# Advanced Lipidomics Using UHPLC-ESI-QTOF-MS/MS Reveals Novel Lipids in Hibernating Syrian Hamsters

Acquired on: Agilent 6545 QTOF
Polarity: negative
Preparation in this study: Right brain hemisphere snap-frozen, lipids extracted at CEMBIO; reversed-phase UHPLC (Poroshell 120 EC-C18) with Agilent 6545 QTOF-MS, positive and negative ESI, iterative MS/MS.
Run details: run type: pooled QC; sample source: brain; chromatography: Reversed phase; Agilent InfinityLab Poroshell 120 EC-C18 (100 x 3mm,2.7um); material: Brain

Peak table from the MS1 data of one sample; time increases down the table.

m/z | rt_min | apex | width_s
1118.884 | 11.97 | 1.9e3 | 3
932.702 | 11.97 | 1.8e3 | 2
1582.259 | 11.97 | 1.8e3 | 2
1034.756 | 11.97 | 1.7e3 | 2
776.552 | 11.97 | 1.6e3 | 3
958.717 | 11.97 | 1.6e3 | 2
1152.870 | 11.97 | 1.5e3 | 3
984.676 | 11.97 | 1.4e3 | 2
880.602 | 11.98 | 5.6e3 | 4
981.704 | 11.98 | 3.9e3 | 2
695.546 | 11.98 | 3.6e3 | 23
930.642 | 11.98 | 3.1e3 | 5
920.681 | 11.98 | 3.0e3 | 4
1096.932 | 11.98 | 2.8e3 | 3
824.579 | 11.98 | 2.8e3 | 3
857.604 | 11.98 | 2.5e3 | 6
962.608 | 11.98 | 2.2e3 | 4
1104.870 | 11.98 | 2.2e3 | 4
673.540 | 11.98 | 1.8e3 | 5
1138.853 | 11.98 | 1.8e3 | 2
936.592 | 11.98 | 1.5e3 | 3
911.648 | 11.98 | 1.4e3 | 4
972.647 | 11.99 | 5.2e3 | 3
976.668 | 11.99 | 4.9e3 | 3
944.612 | 11.99 | 4.6e3 | 2
805.595 | 11.99 | 4.3e3 | 4
1052.767 | 11.99 | 4.2e3 | 3
883.609 | 11.99 | 2.7e3 | 4
1090.852 | 11.99 | 1.8e3 | 2
771.456 | 11.99 | 1.7e3 | 13
1068.901 | 11.99 | 1.6e3 | 2
1062.703 | 11.99 | 1.6e3 | 2
1058.670 | 12.00 | 5.4e3 | 3
852.691 | 12.00 | 4.6e3 | 3
855.656 | 12.00 | 4.4e3 | 4
982.673 | 12.00 | 3.5e3 | 5
641.535 | 12.00 | 2.1e3 | 2
1140.673 | 12.00 | 1.8e3 | 2
912.705 | 12.00 | 1.8e3 | 2
1120.664 | 12.00 | 1.6e3 | 4
1012.647 | 12.00 | 1.5e3 | 5
353.341 | 12.00 | 5.1e3 | 18
970.614 | 12.00 | 3.2e3 | 3
1038.663 | 12.00 | 3.1e3 | 6
976.736 | 12.00 | 2.8e3 | 2
537.487 | 12.00 | 2.0e3 | 30
797.563 | 12.00 | 1.7e3 | 26
1064.676 | 12.00 | 1.4e3 | 2
1052.614 | 12.00 | 1.3e3 | 2
403.263 | 12.00 | 1.3e3 | 5
824.613 | 12.01 | 3.5e3 | 5
709.562 | 12.01 | 2.7e3 | 16
630.558 | 12.01 | 2.5e3 | 3
509.456 | 12.01 | 2.4e3 | 22
910.711 | 12.01 | 2.1e3 | 2
907.658 | 12.01 | 1.4e3 | 3
712.437 | 12.01 | 9.8e2 | 3
1028.767 | 12.02 | 6.5e3 | 2
942.634 | 12.02 | 6.1e3 | 2
898.662 | 12.02 | 5.4e3 | 2
683.593 | 12.02 | 4.5e3 | 4
1056.690 | 12.02 | 4.2e3 | 2
892.603 | 12.02 | 3.5e3 | 6
1094.952 | 12.02 | 2.6e3 | 2
893.687 | 12.02 | 2.4e3 | 3
734.592 | 12.02 | 2.2e3 | 3
682.532 | 12.02 | 1.7e3 | 11
1138.693 | 12.02 | 1.7e3 | 2
288.029 | 12.02 | 1.7e3 | 57
864.584 | 12.02 | 1.6e3 | 2
929.664 | 12.02 | 1.4e3 | 2
909.659 | 12.02 | 1.3e3 | 3
878.589 | 12.02 | 1.1e3 | 4
481.425 | 12.03 | 4.4e3 | 29
866.588 | 12.03 | 3.1e3 | 5
495.441 | 12.03 | 2.7e3 | 33
1008.693 | 12.03 | 2.5e3 | 2
984.740 | 12.03 | 2.4e3 | 3
794.604 | 12.03 | 1.4e3 | 4
757.626 | 12.03 | 1.4e3 | 2
727.619 | 12.04 | 5.5e3 | 4
687.513 | 12.04 | 3.3e3 | 2
821.593 | 12.04 | 2.8e3 | 2
978.751 | 12.04 | 2.0e3 | 2
936.674 | 12.04 | 2.0e3 | 2
754.655 | 12.04 | 1.7e3 | 3
823.599 | 12.04 | 1.3e3 | 4
294.179 | 12.04 | 1.1e3 | 8
796.666 | 12.05 | 6.1e3 | 3
1010.757 | 12.05 | 5.2e3 | 3
422.299 | 12.05 | 4.6e3 | 191
701.603 | 12.05 | 3.6e3 | 3
720.577 | 12.05 | 3.4e3 | 3
964.706 | 12.05 | 3.3e3 | 3
938.689 | 12.05 | 3.2e3 | 2
700.596 | 12.05 | 3.2e3 | 4
632.597 | 12.05 | 3.0e3 | 3
664.622 | 12.05 | 2.6e3 | 3
910.658 | 12.05 | 2.1e3 | 5
429.013 | 12.05 | 1.9e3 | 5
606.582 | 12.05 | 1.9e3 | 2
457.276 | 12.05 | 1.6e3 | 5
974.607 | 12.05 | 1.2e3 | 4
694.481 | 12.05 | 1.1e3 | 43
579.516 | 12.05 | 6.2e3 | 3
746.590 | 12.05 | 6.1e3 | 3
511.016 | 12.05 | 5.5e3 | 5
722.630 | 12.05 | 5.4e3 | 3
1037.711 | 12.05 | 5.4e3 | 3
365.266 | 12.05 | 4.9e3 | 357
337.234 | 12.05 | 4.5e3 | 364
642.558 | 12.05 | 4.4e3 | 3
636.592 | 12.05 | 4.0e3 | 3
1036.772 | 12.05 | 4.0e3 | 4
725.604 | 12.05 | 3.7e3 | 3
698.588 | 12.05 | 3.2e3 | 2
663.514 | 12.05 | 2.1e3 | 4
752.601 | 12.05 | 2.1e3 | 4
523.472 | 12.05 | 2.0e3 | 26
674.581 | 12.05 | 1.8e3 | 2
551.027 | 12.05 | 1.7e3 | 3
998.747 | 12.05 | 1.6e3 | 4
693.566 | 12.05 | 1.6e3 | 5
809.618 | 12.05 | 1.4e3 | 2
121.028 | 12.05 | 1.3e3 | 4
973.729 | 12.05 | 1.2e3 | 3
388.028 | 12.05 | 1.2e3 | 2
593.019 | 12.06 | 4.1e3 | 5
699.587 | 12.06 | 3.6e3 | 3
455.277 | 12.06 | 3.4e3 | 6
1119.714 | 12.06 | 2.5e3 | 3
675.022 | 12.06 | 2.4e3 | 4
672.570 | 12.06 | 2.1e3 | 2
331.262 | 12.06 | 2.1e3 | 3
682.590 | 12.06 | 2.0e3 | 3
116.972 | 12.06 | 1.9e3 | 4
143.990 | 12.06 | 1.7e3 | 3
799.011 | 12.06 | 1.6e3 | 3
948.591 | 12.06 | 1.6e3 | 4
427.017 | 12.06 | 1.5e3 | 2
441.032 | 12.06 | 1.3e3 | 2
717.010 | 12.06 | 1.3e3 | 2
483.307 | 12.06 | 1.3e3 | 4
205.159 | 12.06 | 1.2e3 | 3
359.030 | 12.06 | 1.1e3 | 3
709.608 | 12.07 | 4.1e3 | 3
396.392 | 12.07 | 3.2e3 | 30
983.016 | 12.07 | 2.9e3 | 3
751.606 | 12.07 | 2.5e3 | 19
891.713 | 12.07 | 2.4e3 | 2
1024.757 | 12.07 | 2.2e3 | 4
593.550 | 12.07 | 1.7e3 | 18
185.154 | 12.07 | 1.7e3 | 46
407.186 | 12.07 | 1.3e3 | 4
1038.710 | 12.08 | 4.8e3 | 4
840.691 | 12.08 | 4.7e3 | 5
897.672 | 12.08 | 3.0e3 | 4
978.683 | 12.08 | 2.1e3 | 2
900.709 | 12.08 | 1.6e3 | 6
725.450 | 12.08 | 8.6e2 | 11
853.657 | 12.09 | 6.2e3 | 2
928.670 | 12.09 | 6.0e3 | 3
896.680 | 12.09 | 4.0e3 | 2
994.716 | 12.09 | 3.4e3 | 3
960.739 | 12.09 | 2.4e3 | 2
605.477 | 12.09 | 2.3e3 | 25
974.658 | 12.09 | 2.2e3 | 2
721.605 | 12.09 | 1.9e3 | 4
934.694 | 12.09 | 1.6e3 | 2
650.301 | 12.09 | 1.6e3 | 5
366.269 | 12.09 | 1.3e3 | 24
1002.599 | 12.10 | 6.6e3 | 5
812.616 | 12.10 | 4.0e3 | 3
723.577 | 12.10 | 2.6e3 | 35
730.575 | 12.10 | 2.3e3 | 3
1085.605 | 12.10 | 1.9e3 | 5
894.615 | 12.10 | 1.7e3 | 6
611.525 | 12.10 | 1.6e3 | 2
1026.755 | 12.10 | 1.5e3 | 2
854.576 | 12.10 | 1.2e3 | 3
936.580 | 12.10 | 1.0e3 | 4
1610.290 | 12.10 | 5.1e3 | 2
1104.868 | 12.10 | 3.9e3 | 3
1110.947 | 12.10 | 3.2e3 | 2
926.706 | 12.10 | 2.9e3 | 2
966.686 | 12.10 | 2.8e3 | 3
1118.884 | 12.10 | 2.6e3 | 3
944.657 | 12.10 | 2.6e3 | 3
817.641 | 12.10 | 2.4e3 | 3
1152.867 | 12.10 | 2.3e3 | 2
786.603 | 12.10 | 2.1e3 | 3
1132.900 | 12.10 | 2.0e3 | 2
1138.852 | 12.10 | 1.9e3 | 2
984.669 | 12.10 | 1.8e3 | 4
843.654 | 12.10 | 1.8e3 | 2
557.493 | 12.10 | 1.8e3 | 3
868.606 | 12.10 | 1.8e3 | 11
1132.706 | 12.10 | 1.6e3 | 2
1054.783 | 12.11 | 6.0e3 | 2
906.603 | 12.11 | 3.5e3 | 3
